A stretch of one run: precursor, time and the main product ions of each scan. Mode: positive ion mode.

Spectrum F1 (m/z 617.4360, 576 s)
#Product m/z	RA
129.9814	0.161
186.9969	0.144
201.1327	0.138
219.0602	0.151
227.1960	0.144
228.2012	0.164
230.0012	0.161
242.8546	0.151
283.0195	0.141
287.9519	0.134
290.9359	0.141
332.8664	0.154
333.6833	0.151
342.1750	0.148
348.8878	0.161
348.9323	0.151
413.9745	0.144
423.9467	0.148
458.0416	0.185
494.0250	0.195
540.0044	0.315
614.5671	0.158
614.7898	0.218
615.4427	0.168
615.5776	1.000
615.6768	0.218
615.7607	0.144
615.8868	0.164

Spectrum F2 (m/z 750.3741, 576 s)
#Product m/z	RA
186.9956	0.087
284.8155	0.080
305.0158	0.093
338.1333	0.080
346.8663	0.080
364.9778	0.080
369.2490	0.083
384.9613	0.091
385.1949	0.078
421.1507	0.083
455.9883	0.091
517.9005	0.086
522.9769	0.086
524.1236	0.111
659.0622	0.083
693.3706	0.080
695.3436	0.091
707.2419	0.113
707.8820	0.080
709.3850	1.000
709.4924	0.109
710.3922	0.566
711.2585	0.086
711.3824	0.712
712.3792	0.531
713.3813	0.145
714.4277	0.089
715.3139	0.086

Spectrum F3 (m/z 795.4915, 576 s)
#Product m/z	RA
92.0530	0.077
106.9688	0.085
130.1583	0.077
133.0760	1.000
134.0777	0.151
136.1147	0.093
148.1003	0.087
186.9898	0.081
187.9541	0.105
228.2132	0.085
228.9829	0.089
257.0353	0.097
269.0038	0.079
315.8878	0.087
327.1875	0.077
355.0696	0.081
392.9856	0.075
395.0737	0.087
455.1097	0.075
463.9337	0.083
485.2509	0.097
493.9808	0.093
565.1177	0.079
585.6136	0.083
592.1572	0.093
631.2329	0.091
685.4546	0.085
793.5620	0.208

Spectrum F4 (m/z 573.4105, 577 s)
#Product m/z	RA
162.0160	0.344
164.9170	0.312
184.8867	1.000
186.9967	0.496
212.0388	0.312
247.2063	0.336
261.8752	0.320
266.8906	0.664
266.9227	0.312
268.9995	0.408
269.8678	0.280
293.9864	0.376
323.1819	0.288
346.7916	0.304
346.9108	0.344
348.9177	0.296
351.8842	0.520
401.3196	0.328
412.2285	0.392
429.2656	0.312
441.2595	0.344
445.3962	0.328
445.8874	0.344
487.3777	0.328
517.3756	0.328
552.9215	0.352
564.9711	0.368
570.8855	0.416

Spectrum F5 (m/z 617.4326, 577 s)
#Product m/z	RA
129.9859	0.193
147.1097	0.223
182.8958	0.166
185.8986	0.151
186.9941	0.340
236.9777	0.185
252.9042	0.241
266.9031	0.283
268.9897	0.140
284.9967	0.151
293.9880	0.143
351.9837	0.162
366.8722	0.166
371.1635	0.151
371.9004	0.193
381.2908	0.151
405.3372	0.200
427.8042	0.147
450.2103	0.185
460.2957	0.155
478.0020	0.143
478.8981	0.207
492.5366	0.151
537.1097	0.147
537.3909	0.174
598.5231	0.147
615.5790	1.000
615.7162	0.147

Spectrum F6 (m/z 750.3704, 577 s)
#Product m/z	RA
105.0013	0.071
184.9008	0.081
185.8905	0.079
200.9043	0.071
224.8819	0.073
339.0701	0.073
349.1701	0.074
357.1486	0.079
391.8077	0.109
430.3087	0.088
579.7094	0.074
609.9172	0.086
647.4687	0.074
656.9452	0.078
669.4561	0.076
693.3659	0.074
696.3528	0.076
702.5956	0.098
709.1137	0.090
709.3778	0.881
709.5231	0.093
710.3807	0.643
711.3810	1.000
711.4784	0.133
711.5195	0.097
712.3826	0.240
713.4095	0.085
746.4996	0.078

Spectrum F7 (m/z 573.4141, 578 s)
#Product m/z	RA
104.9891	0.544
107.9645	0.532
129.9950	0.570
173.0255	0.532
207.9497	0.595
227.2050	0.519
244.0399	0.494
245.1097	0.683
266.8865	1.000
268.8919	0.506
269.0020	0.506
270.8586	0.595
284.8961	0.683
287.0011	0.696
291.2073	0.544
302.8076	0.570
330.7908	0.532
339.1763	0.494
362.1341	0.506
408.9687	0.544
411.0182	0.633
418.9255	0.532
432.9197	0.557
531.3414	0.519
533.0342	0.544
558.4014	0.557
570.6622	0.747
571.3940	0.544

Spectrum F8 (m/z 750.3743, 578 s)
#Product m/z	RA
175.1376	0.065
186.9902	0.058
227.1960	0.055
228.9920	0.067
280.9892	0.061
352.1044	0.085
353.0266	0.079
364.0894	0.062
367.1122	0.088
371.1776	0.064
385.1760	0.068
387.2903	0.089
431.8611	0.062
453.1646	0.059
501.8214	0.077
545.1402	0.065
561.5449	0.058
648.1824	0.083
693.3615	0.079
709.3835	1.000
709.6185	0.061
710.3787	0.893
711.3922	0.411
712.0196	0.065
712.3690	0.183
712.5457	0.056
713.3644	0.111
747.5497	0.061

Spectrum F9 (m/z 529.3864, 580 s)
#Product m/z	RA
102.1215	0.789
104.9992	0.754
129.9881	0.614
141.1107	0.824
142.9451	0.842
181.0233	0.562
184.8871	0.579
184.9778	0.614
186.9874	0.772
206.9929	0.719
254.2404	0.930
262.8929	0.842
300.9934	0.930
301.2039	0.754
312.2999	0.649
321.9924	0.632
345.0205	1.000
350.8738	0.579
367.1920	0.737
385.1884	0.737
393.0129	0.579
422.9684	0.579
432.3651	0.701
445.3918	0.614
449.1727	0.614
487.3423	0.789
491.0589	0.614
527.3641	0.719

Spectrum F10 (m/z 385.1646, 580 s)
#Product m/z	RA
140.9475	0.397
145.0714	0.430
157.0874	0.339
184.8893	1.000
184.9780	0.413
185.8768	0.331
214.9968	0.314
223.0545	0.397
224.9146	0.289
227.0160	0.480
228.9918	0.273
229.0318	0.628
237.0477	0.496
239.0283	0.372
240.9770	0.355
244.9383	0.322
255.0539	0.951
256.0573	0.388
257.0707	0.513
265.0519	0.339
303.1881	0.355
306.1837	0.347
317.1860	0.281
343.1392	0.281
351.1756	0.289
375.0448	0.322
383.1409	0.339
383.2501	0.339

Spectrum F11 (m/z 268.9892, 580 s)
#Product m/z	RA
74.0311	0.060
104.9924	1.000
105.9926	0.134
129.9856	0.107
133.0736	0.131
133.0943	0.099
169.0694	0.074
182.8927	0.087
184.8846	0.266
185.8847	0.112
186.9951	0.087
187.0279	0.107
187.9946	0.107
193.7862	0.062
198.9974	0.099
199.1293	0.124
225.1230	0.127
237.1425	0.084

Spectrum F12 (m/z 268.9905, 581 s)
#Product m/z	RA
70.9278	0.104
104.9920	1.000
105.1215	0.075
105.9980	0.085
106.0676	0.087
117.9551	0.097
145.9541	0.123
147.0034	0.153
166.0808	0.114
166.9276	0.092
182.1272	0.121
184.7992	0.114
184.8871	0.123
186.9971	0.174
210.1548	0.123
223.1108	0.092
226.1598	0.153
229.0850	0.128
251.2054	0.094

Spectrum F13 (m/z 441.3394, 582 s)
#Product m/z	RA
88.9897	0.403
104.9992	0.481
137.1256	0.585
161.0755	0.624
162.9029	0.572
173.0183	0.506
173.9762	0.468
174.9296	0.506
184.8975	0.896
186.9900	0.416
227.2257	0.416
280.1827	0.519
302.2089	0.390
302.9699	0.390
333.1418	0.416
337.0697	0.455
338.2536	0.494
343.2127	0.572
357.1459	1.000
357.1820	0.688
388.0298	0.468
399.1947	0.390
402.2798	0.506
426.1766	0.442
429.7968	0.455
436.8422	0.468
438.5146	0.429
439.2228	0.532

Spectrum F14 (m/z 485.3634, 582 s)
#Product m/z	RA
104.9910	0.449
116.0749	0.564
129.9903	0.590
161.0125	0.577
182.1702	0.461
184.8985	1.000
185.8930	0.487
186.9898	0.551
193.9193	0.513
209.2050	0.513
221.0482	0.487
259.8803	0.474
261.9039	0.500
285.8363	0.513
295.1977	0.590
321.1649	0.436
323.1637	0.859
324.1726	0.551
325.2691	0.564
346.7841	0.667
346.7941	0.603
397.3612	0.641
399.1907	0.539
401.2833	0.526
401.3271	0.513
433.3206	0.564
436.8173	0.500
439.0353	0.615

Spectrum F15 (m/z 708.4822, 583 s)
#Product m/z	RA
186.9954	0.064
301.0001	0.053
337.9392	0.046
356.8852	0.053
376.6681	0.051
439.2028	0.196
440.2011	0.082
495.2661	1.000
495.9933	0.069
496.2757	0.287
497.2689	0.081
537.6024	0.058
551.0148	0.048
551.3318	0.577
552.3342	0.393
553.3546	0.184
565.1596	0.049
607.3874	0.693
608.4015	0.371
609.4129	0.121
610.4333	0.063
611.4252	0.062
663.4575	0.773
664.4641	0.285
665.4600	0.146
666.4487	0.058
705.5068	0.068
706.5099	0.135

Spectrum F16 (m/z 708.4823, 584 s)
#Product m/z	RA
102.0110	0.053
205.8786	0.051
217.0779	0.052
236.0754	0.059
242.8483	0.054
348.2304	0.057
383.1509	0.059
385.1812	0.069
390.0892	0.058
439.2097	0.184
487.9132	0.051
495.2697	1.000
496.2758	0.405
497.2775	0.079
545.6879	0.050
551.3260	0.981
552.3353	0.375
553.3317	0.072
607.3889	0.829
608.4036	0.421
609.3936	0.159
610.3905	0.058
633.4728	0.050
663.4559	0.773
664.4548	0.260
665.4651	0.214
705.5234	0.102
706.4742	0.055

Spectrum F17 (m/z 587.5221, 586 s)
#Product m/z	RA
104.9973	0.666
118.9726	0.754
129.9837	0.912
141.1274	0.930
148.0955	0.666
175.0377	0.947
175.1167	1.000
177.0191	0.702
182.0229	0.719
184.8891	0.666
258.8911	0.737
299.3159	0.719
300.3144	0.807
339.1508	0.842
339.8873	0.649
364.2527	0.684
374.0758	0.649
400.8379	0.666
406.3069	0.877
428.2982	0.649
448.2254	0.649
449.3249	0.684
503.2348	0.772
504.4399	0.684
527.5804	0.719
543.1364	0.737
543.2663	0.772
546.8271	0.702

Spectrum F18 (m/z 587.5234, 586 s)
#Product m/z	RA
141.1084	0.544
148.0978	0.494
163.9836	0.582
164.9220	0.582
165.0957	0.494
187.0010	0.557
204.0509	0.443
250.8779	0.607
255.2497	0.734
282.2739	0.620
282.8559	0.582
283.2914	0.456
284.2854	1.000
285.2888	0.456
362.8950	0.481
366.9292	0.544
426.2039	0.506
479.0546	0.456
517.8279	0.456
529.4314	0.456
533.1442	0.481
543.1891	0.456
565.5099	0.570
565.9356	0.696
584.1032	0.456
585.4016	0.468
585.4967	0.557
585.5469	0.873

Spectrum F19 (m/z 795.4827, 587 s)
#Product m/z	RA
58.0127	0.071
88.0673	0.083
107.9665	0.085
130.1605	0.158
133.0775	1.000
134.0784	0.153
162.9157	0.075
184.9832	0.100
186.9921	0.088
219.0690	0.075
248.7469	0.068
264.2005	0.068
346.9847	0.073
353.2544	0.078
379.1425	0.071
429.2737	0.076
442.8481	0.071
467.1906	0.073
546.9755	0.085
548.0783	0.066
611.3912	0.073
633.1652	0.109
634.1686	0.112
634.1765	0.083
636.1885	0.080
655.1113	0.117
791.6135	0.092
793.6544	0.083

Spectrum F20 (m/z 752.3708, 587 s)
#Product m/z	RA
133.0762	0.097
133.0945	0.069
271.9428	0.080
347.9745	0.078
417.2216	0.071
425.2373	0.084
520.3333	0.074
570.7000	0.073
587.5302	0.108
588.5332	0.073
592.9750	0.080
601.8119	0.073
663.4033	0.071
666.2285	0.091
685.4266	0.087
694.3652	0.069
707.9928	0.071
709.3856	1.000
710.3829	0.675
711.3750	0.494
712.3819	0.334
712.4657	0.074
712.5053	0.073
713.3725	0.125
714.3672	0.069
749.3600	0.089
749.5308	0.076
750.5415	0.087

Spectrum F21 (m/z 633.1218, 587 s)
#Product m/z	RA
144.9780	0.510
147.0976	0.415
209.0468	0.415
211.9953	0.519
225.0295	0.424
274.9879	0.387
285.0178	0.396
287.0319	0.481
288.0058	0.406
300.0650	0.406
301.0746	0.406
357.0736	0.462
357.1334	0.424
359.0432	0.500
362.0318	0.424
371.1824	0.688
385.1785	1.000
386.1894	0.613
386.2211	0.481
387.1815	0.396
399.1910	0.443
431.0944	0.443
467.1762	0.783
468.1921	0.849
469.1651	0.566
491.9018	0.406
543.3770	0.406
631.5096	0.434

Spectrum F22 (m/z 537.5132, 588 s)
#Product m/z	RA
60.0372	0.138
104.9911	0.170
129.9888	0.208
133.0739	0.147
175.0270	0.156
184.8975	0.150
186.9928	0.320
226.7465	0.135
254.2581	0.202
281.9065	0.121
282.2802	1.000
282.3328	0.173
283.2816	0.231
283.3406	0.158
293.9926	0.193
299.1780	0.130
299.3131	0.219
300.3135	0.360
301.2005	0.144
350.9074	0.158
366.9787	0.167
371.1604	0.199
372.1637	0.135
373.1875	0.130
382.0327	0.130
385.1813	0.147
394.8601	0.144
476.2861	0.121

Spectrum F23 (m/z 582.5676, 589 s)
#Product m/z	RA
134.8692	0.057
175.0428	0.048
177.0243	0.047
184.8885	0.047
187.0009	0.053
271.2671	0.046
281.3007	0.201
282.0963	0.057
282.2809	1.000
283.2834	0.103
284.2902	0.050
285.2686	0.047
291.0612	0.044
299.1573	0.064
299.3116	0.365
300.3115	0.181
311.3412	0.051
339.1578	0.045
340.9730	0.058
391.0718	0.048
454.8677	0.048
502.4049	0.045
537.5314	0.209
537.6119	0.046
538.5245	0.046
538.5334	0.059
538.5535	0.100
579.6612	0.051

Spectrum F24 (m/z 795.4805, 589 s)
#Product m/z	RA
61.8881	0.072
65.0295	0.077
73.0607	0.073
102.9330	0.077
130.1559	0.096
133.0776	1.000
134.0816	0.152
135.0841	0.070
136.1123	0.104
147.0927	0.072
151.9707	0.072
162.8979	0.068
175.1310	0.092
212.9751	0.073
253.9773	0.084
348.9135	0.072
349.8763	0.065
387.9360	0.068
453.1601	0.067
463.9762	0.106
469.3675	0.070
471.9085	0.085
561.1864	0.068
607.3903	0.068
635.1807	0.082
651.1929	0.067
691.5240	0.072
694.0822	0.068

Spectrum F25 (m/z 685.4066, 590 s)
#Product m/z	RA
147.0928	0.893
147.1230	0.773
164.0061	0.587
173.0224	0.627
184.8919	0.973
188.0136	0.640
236.9771	0.640
248.1289	0.587
265.8542	0.773
269.0061	0.720
288.9070	0.667
331.8831	0.574
357.1674	0.680
357.2153	0.693
403.1213	0.680
460.9220	0.574
480.2120	0.587
503.2288	0.653
518.1663	0.693
519.2610	0.814
521.1555	1.000
524.3544	0.587
562.5381	0.653
623.3620	0.680
630.0977	0.574
647.3398	0.680
647.3820	0.720
683.4318	0.640

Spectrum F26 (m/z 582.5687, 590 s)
#Product m/z	RA
104.9909	0.058
184.8840	0.058
205.0202	0.061
237.7921	0.054
266.1396	0.054
271.2621	0.057
280.2546	0.062
281.0584	0.061
281.2984	0.374
282.2801	1.000
283.2830	0.293
283.3276	0.062
284.8081	0.055
285.2854	0.054
297.2839	0.070
299.3096	0.387
300.3092	0.233
302.3329	0.054
310.2954	0.057
337.0381	0.086
346.7951	0.096
499.2664	0.061
537.2236	0.057
537.5356	0.181
537.7769	0.055
538.5264	0.110
545.3013	0.057
580.3832	0.073

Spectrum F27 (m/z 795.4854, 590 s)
#Product m/z	RA
61.9537	0.104
127.8833	0.092
130.1738	0.104
133.0765	1.000
136.1142	0.073
175.1221	0.183
186.9870	0.078
220.9297	0.071
227.2014	0.076
269.0021	0.116
293.1407	0.090
373.1791	0.071
407.8423	0.062
428.8115	0.079
470.7894	0.060
548.9620	0.066
549.2137	0.097
552.9810	0.076
568.2454	0.066
589.2220	0.062
685.4269	0.123
686.7603	0.095
709.5054	0.071
736.5934	0.067
756.5285	0.083
793.4285	0.060
793.4733	0.067
793.5854	0.076

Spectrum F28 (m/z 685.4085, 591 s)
#Product m/z	RA
147.0948	1.000
162.9129	0.658
172.1082	0.500
173.0565	0.500
193.0947	0.781
201.0872	0.573
255.2270	0.756
267.8846	0.525
345.4153	0.500
360.0436	0.671
383.1366	0.890
423.0209	0.525
519.2791	0.720
520.2635	0.561
527.1451	0.537
543.1860	0.708
579.2581	0.634
590.3958	0.561
601.1908	0.561
609.4312	0.573
623.3373	0.537
642.9213	0.549
643.3146	0.561
646.9614	0.512
647.3463	0.622
647.3885	0.744
650.1164	0.598
683.4388	0.817

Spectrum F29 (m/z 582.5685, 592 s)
#Product m/z	RA
63.0464	0.083
100.1116	0.069
104.9868	0.072
129.9856	0.083
133.0828	0.075
147.0925	0.177
182.8900	0.081
206.8009	0.062
232.8413	0.062
238.1971	0.086
249.0225	0.072
252.8720	0.065
281.3002	0.416
282.2833	1.000
283.2874	0.325
283.3460	0.067
299.3069	0.651
300.3076	0.203
301.3000	0.078
311.3302	0.075
328.3893	0.072
450.8425	0.065
504.3314	0.070
535.5173	0.067
537.5373	0.368
538.5518	0.134
543.2509	0.070
544.9904	0.064

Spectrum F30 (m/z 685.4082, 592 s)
#Product m/z	RA
147.0897	0.814
148.1170	0.661
184.8856	0.593
221.0185	0.831
237.0294	0.644
282.2668	0.797
284.9761	0.712
327.0646	0.661
345.3083	0.593
355.0840	0.627
359.1539	0.627
375.2413	0.847
476.1943	0.712
498.2587	0.746
519.5800	0.916
520.2611	1.000
520.2985	0.695
525.0701	0.729
525.3754	0.898
546.9103	0.644
548.9299	0.695
552.3494	0.661
569.4932	0.712
578.1964	0.610
648.3737	0.593
664.7400	0.678
666.6640	0.644
683.4517	0.967

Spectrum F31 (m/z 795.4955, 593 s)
#Product m/z	RA
59.9416	0.099
67.0219	0.072
73.9986	0.076
79.9704	0.063
90.8775	0.076
118.0501	0.058
133.0765	1.000
134.0778	0.225
136.1283	0.104
137.1116	0.092
175.1198	0.090
186.9953	0.072
274.0551	0.096
285.1507	0.063
371.2151	0.101
385.1753	0.061
410.7756	0.076
429.2567	0.076
459.1566	0.110
519.2703	0.076
553.4117	0.074
595.7134	0.063
722.8636	0.094
728.9984	0.072
732.1158	0.059
773.0934	0.070
774.3325	0.063
793.5349	0.076

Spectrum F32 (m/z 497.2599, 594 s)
#Product m/z	RA
100.9871	0.225
147.1024	0.218
231.0063	0.109
256.1113	0.149
265.1450	0.105
288.1136	0.120
300.9691	0.113
309.1254	0.142
312.8939	0.145
339.1613	0.164
341.0096	0.153
349.0099	0.105
352.9740	0.153
354.0844	0.116
357.1520	0.131
358.1363	0.145
385.1326	0.109
385.1657	0.160
415.2496	0.116
441.1504	0.160
441.2116	1.000
441.3050	0.120
442.2332	0.302
452.3559	0.109
459.2463	0.138
494.5462	0.153
495.3071	0.153
495.6656	0.124

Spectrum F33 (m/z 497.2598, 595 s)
#Product m/z	RA
50.0675	0.254
133.0793	0.226
147.0951	0.260
229.1695	0.418
255.3165	0.249
266.9648	0.232
291.1394	0.294
309.1158	0.249
318.9985	0.277
329.2697	0.226
331.2610	0.249
365.6885	0.226
378.2563	0.232
385.1588	0.350
401.1522	0.237
403.1701	0.266
411.2761	0.254
413.2065	0.232
415.3026	0.277
441.2227	1.000
441.2909	0.294
442.2178	0.661
442.2606	0.271
455.3514	0.226
460.2487	0.249
463.8221	0.333
494.5642	0.362
495.3340	0.226

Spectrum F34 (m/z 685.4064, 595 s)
#Product m/z	RA
141.1131	0.029
147.0518	0.032
147.0934	0.032
148.0881	0.026
151.9732	0.030
167.9184	0.028
186.9956	0.028
227.0281	0.029
254.9957	0.035
334.1919	0.032
348.7799	0.030
404.7128	0.028
441.1508	0.029
456.4766	0.030
467.9768	0.040
496.2816	0.026
497.2968	0.033
498.2929	0.030
519.2630	1.000
520.2651	0.514
520.6192	0.032
521.2736	0.085
576.1620	0.030
601.2478	0.036
641.5668	0.035
643.0132	0.028
683.2647	0.075
683.3955	0.045

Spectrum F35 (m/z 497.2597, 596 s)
#Product m/z	RA
116.0684	0.188
133.0832	0.208
161.1082	0.158
184.8883	0.196
189.0540	0.166
202.9074	0.150
204.1500	0.162
223.1968	0.177
236.0415	0.150
240.1440	0.146
297.2168	0.150
301.1138	0.166
310.9234	0.154
330.2226	0.162
333.1343	0.169
351.1156	0.177
375.0525	0.146
385.1391	0.185
386.1711	0.146
413.2014	0.146
413.3177	0.166
414.2044	0.177
441.2134	1.000
442.2303	0.312
486.7318	0.173
494.3645	0.188
495.3466	0.258
495.5856	0.196

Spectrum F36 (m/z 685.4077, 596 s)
#Product m/z	RA
147.0928	0.055
147.1160	0.053
177.0188	0.047
210.8789	0.038
210.9973	0.048
359.1387	0.049
362.7770	0.049
381.1503	0.038
450.4247	0.047
461.0333	0.041
475.2747	0.038
497.2877	0.043
497.3200	0.044
516.0458	0.040
518.6269	0.040
519.2617	1.000
519.4221	0.046
520.2635	0.450
521.2621	0.077
532.3401	0.041
565.7503	0.042
601.2741	0.052
665.4066	0.044
666.5305	0.039
674.1091	0.038
683.2608	0.048
683.4348	0.050
683.6479	0.040

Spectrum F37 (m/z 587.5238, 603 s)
#Product m/z	RA
104.9913	0.324
131.9452	0.404
133.0773	0.342
148.0589	0.324
164.9091	0.377
175.0386	0.386
175.1164	0.369
181.1249	0.342
184.8954	0.517
203.9484	0.342
204.9237	0.342
255.7549	0.351
282.2903	0.377
283.2793	1.000
284.3019	0.447
291.9438	0.369
300.3126	0.640
301.2071	0.377
339.1576	0.447
340.1068	0.351
346.9214	0.360
503.3053	0.316
507.3440	0.333
520.2603	0.333
525.9182	0.377
544.1417	0.333
585.4029	0.395
585.5295	0.386

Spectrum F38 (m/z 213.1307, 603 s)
#Product m/z	RA
73.8755	0.564
87.8788	0.654
92.0491	0.487
93.0535	0.706
120.0815	1.000
122.0988	0.756
131.0604	0.449
133.0692	0.654
140.9241	0.308
145.0689	0.436
152.0000	0.667
157.0701	0.500
167.9698	0.667
170.0795	0.616
172.1057	0.539
183.1216	0.551
197.1002	0.475
198.1248	0.423
199.1388	0.551
209.1211	0.628
211.0956	0.590
211.1245	0.333

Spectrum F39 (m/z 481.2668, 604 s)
#Product m/z	RA
147.0468	1.000
151.9608	0.866
171.0508	0.827
184.9803	0.923
191.0252	0.942
212.0878	0.423
213.0039	0.692
224.8756	0.750
233.0934	0.789
236.1057	0.654
248.1824	0.866
249.1232	0.866
253.0936	0.942
303.1637	0.500
313.8654	0.750
314.3729	0.462
343.1390	0.519
347.1770	0.538
369.8257	0.519
395.2115	0.673
399.1985	0.635
441.2505	0.442
453.4010	0.904
478.8365	0.462
479.0759	0.789
479.2987	0.538

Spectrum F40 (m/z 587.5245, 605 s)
#Product m/z	RA
49.0008	0.148
92.0472	0.099
118.9311	0.103
130.1558	0.171
133.0766	1.000
134.0774	0.169
186.9984	0.082
204.1785	0.120
263.0378	0.091
284.2768	0.076
299.3015	0.142
315.1138	0.101
352.9776	0.148
360.8934	0.085
370.2465	0.103
417.2699	0.080
423.2013	0.078
444.1716	0.074
481.2852	0.103
485.3203	0.072
501.4173	0.076
529.6185	0.118
583.3676	0.105
584.3141	0.103
585.5236	0.103
585.5445	0.120

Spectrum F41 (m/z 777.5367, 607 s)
#Product m/z	RA
62.9769	1.000
116.1026	0.561
119.0668	0.954
187.0005	0.727
266.8927	0.606
268.9955	0.561
315.1875	0.545
329.8682	0.758
350.6794	0.561
391.7909	0.576
407.2160	0.561
433.1751	0.667
433.8541	0.621
439.2388	0.742
450.7448	0.652
453.1633	0.591
481.2802	0.561
487.8463	0.667
526.7523	0.712
533.4965	0.576
538.9856	0.606
542.8938	0.576
566.1661	0.682
636.0617	0.652
738.5591	0.772
758.1701	0.833
774.6028	0.576
775.2062	0.803

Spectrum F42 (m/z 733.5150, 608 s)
#Product m/z	RA
167.9775	0.631
213.0126	0.600
269.0024	0.769
271.9425	0.723
291.8826	0.554
303.2849	0.677
307.9641	0.738
321.0828	0.907
329.2460	0.584
348.9095	0.615
462.1443	0.569
471.8735	0.523
513.0192	0.600
543.0335	0.708
549.4100	0.554
551.7477	0.584
628.3076	0.646
648.0954	0.615
648.3688	0.600
649.4551	0.584
650.5226	0.692
652.2990	0.677
671.4376	0.554
689.0612	0.569
692.6049	0.538
706.5113	0.677
731.5299	1.000
731.6426	0.584

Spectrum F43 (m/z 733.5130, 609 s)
#Product m/z	RA
147.0846	0.862
167.9874	0.638
175.1212	0.552
184.8934	0.844
186.9786	0.844
189.0510	0.742
214.2300	0.810
227.8971	0.776
283.8153	0.724
361.0437	0.672
367.8428	0.621
389.2284	0.776
413.2936	0.569
415.2567	0.603
485.2404	0.931
487.0732	0.793
505.9844	0.897
518.4871	0.603
520.2591	0.862
524.2810	0.810
530.8308	0.690
536.8036	0.742
577.6838	0.931
596.7903	0.603
616.6075	0.707
631.0308	0.603
640.4017	1.000
715.0674	0.603

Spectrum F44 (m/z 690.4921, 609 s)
#Product m/z	RA
129.9910	0.414
147.0936	0.236
156.9452	0.287
158.8994	0.236
184.8853	0.356
186.9922	0.299
286.8014	0.293
296.0415	0.242
297.2334	0.236
323.1558	0.242
330.9053	0.247
337.9456	0.259
387.1636	0.247
469.6979	0.259
519.2436	0.242
523.1706	0.247
527.2585	0.247
549.4880	0.293
552.4334	0.276
584.7408	0.247
587.5524	0.259
611.0500	0.276
662.4847	0.345
686.4476	0.632
687.4333	1.000
688.4433	0.517
688.4991	0.540
688.5764	0.253

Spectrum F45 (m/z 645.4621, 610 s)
#Product m/z	RA
175.1263	0.357
184.8854	0.325
184.9828	0.413
212.9688	0.389
269.9618	0.405
293.9914	0.325
306.8794	0.397
309.1339	0.492
347.7993	0.405
349.3847	0.325
349.8495	0.318
420.8721	0.318
444.1997	0.333
475.4521	0.349
481.2714	0.333
485.1794	0.349
497.2796	0.540
498.2810	1.000
506.9246	0.436
519.2509	0.381
527.0170	0.357
537.2741	0.309
560.5258	0.349
561.5527	0.349
565.3933	0.365
565.4755	0.341
643.5200	0.540
643.9499	0.405

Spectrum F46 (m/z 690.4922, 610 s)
#Product m/z	RA
129.9929	0.296
217.1096	0.270
226.8627	0.222
318.1388	0.201
343.9936	0.201
345.1490	0.206
362.2428	0.206
366.8084	0.296
413.0757	0.270
429.3015	0.243
479.9723	0.201
480.9356	0.212
527.3041	0.238
603.4208	0.206
607.3718	0.201
609.4251	0.212
610.5148	0.227
637.1304	0.212
643.3950	0.196
643.5160	0.212
650.3290	0.233
686.1818	0.259
687.3282	0.233
687.4350	1.000
688.1627	0.227
688.4285	0.291
688.4981	0.307
688.5905	0.217

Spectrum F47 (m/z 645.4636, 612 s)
#Product m/z	RA
129.9907	0.453
132.9981	0.415
175.1206	0.434
184.8973	0.453
186.9941	0.406
314.0700	0.453
329.0892	0.377
340.9289	0.377
353.1705	0.509
368.8324	0.453
373.1452	0.425
377.2899	0.425
383.2579	0.387
467.3275	0.443
474.4779	0.387
487.0965	0.396
497.2881	1.000
498.2548	0.406
498.2936	0.528
553.0475	0.377
554.2968	0.377
554.6948	0.490
559.3788	0.434
632.0421	0.500
639.8452	0.377
642.4887	0.500
643.4597	0.406
643.5644	0.509

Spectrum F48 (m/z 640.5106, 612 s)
#Product m/z	RA
89.0592	0.538
129.9949	0.548
133.0845	1.000
161.0077	0.613
169.1948	0.484
175.1217	0.473
177.1048	0.838
184.8954	0.548
187.0009	0.484
197.9863	0.484
203.1060	0.516
247.0842	0.494
256.0668	0.505
266.8828	0.581
277.1355	0.527
284.8345	0.602
286.8493	0.484
309.3272	0.527
327.3318	0.473
367.0586	0.505
370.3730	0.484
497.2844	0.538
497.3164	0.538
519.2723	0.602
522.2810	0.548
559.5255	0.838
560.5369	0.634
638.4740	0.591

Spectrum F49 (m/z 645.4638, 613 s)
#Product m/z	RA
107.9665	0.581
129.9881	0.628
141.1155	0.512
175.1286	0.430
188.9723	0.430
266.9973	0.558
293.9795	0.488
336.9312	1.000
345.0870	0.546
388.9237	0.651
458.2713	0.500
459.2126	0.465
497.2945	0.849
498.2880	0.813
500.2766	0.500
508.2386	0.639
519.2860	0.558
537.3768	0.442
561.4032	0.430
561.4503	0.558
561.5258	0.535
565.4673	0.686
566.4236	0.477
577.4132	0.535
580.4276	0.430
594.6857	0.581
605.3826	0.512
643.4658	0.500

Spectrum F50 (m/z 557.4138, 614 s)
#Product m/z	RA
129.9926	0.703
142.1118	0.580
253.0560	0.605
283.2771	0.703
302.1642	0.518
311.1589	0.617
312.3140	0.691
312.9680	0.555
338.9272	0.543
358.0435	0.815
371.1773	0.493
416.9820	0.605
419.8497	0.605
448.9748	0.567
452.0095	0.493
466.3610	0.543
467.8222	0.617
471.2522	0.703
471.7963	0.555
476.1733	0.592
479.8776	0.518
480.8931	0.543
495.3605	0.506
519.2725	1.000
547.2313	0.567
554.3672	0.506
554.8589	0.518
555.8994	0.506

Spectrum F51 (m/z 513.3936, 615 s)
#Product m/z	RA
132.0710	0.546
147.0855	0.454
148.1051	0.423
184.8932	0.763
187.0123	0.423
188.9996	0.464
200.1299	0.381
242.0371	0.454
256.2324	0.423
266.8966	0.402
313.8446	0.371
334.2719	0.484
346.0815	0.392
348.9029	0.454
385.3046	0.423
396.2207	0.464
401.2358	0.392
412.2404	0.381
432.4976	0.484
433.0023	0.443
441.9990	0.381
473.3482	0.464
491.0370	0.474
491.4293	0.443
495.0773	0.474
498.3437	0.546
500.6770	0.371
511.3537	1.000

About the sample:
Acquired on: impact
Preparation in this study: Sea surface water extracted on C18 or carbon solid phase; aerosol collected as sea spray; injections of 5-20 uL; reversed-phase LC on Bruker maXis Impact QTOF.
This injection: material: sea spray aerosol; extract: aerosol headspace collection; method: injection 10 uL
Title: CAICE CARB C18 Aerosol Headspace Samples Maxis Impact LCMS Runs
Accession: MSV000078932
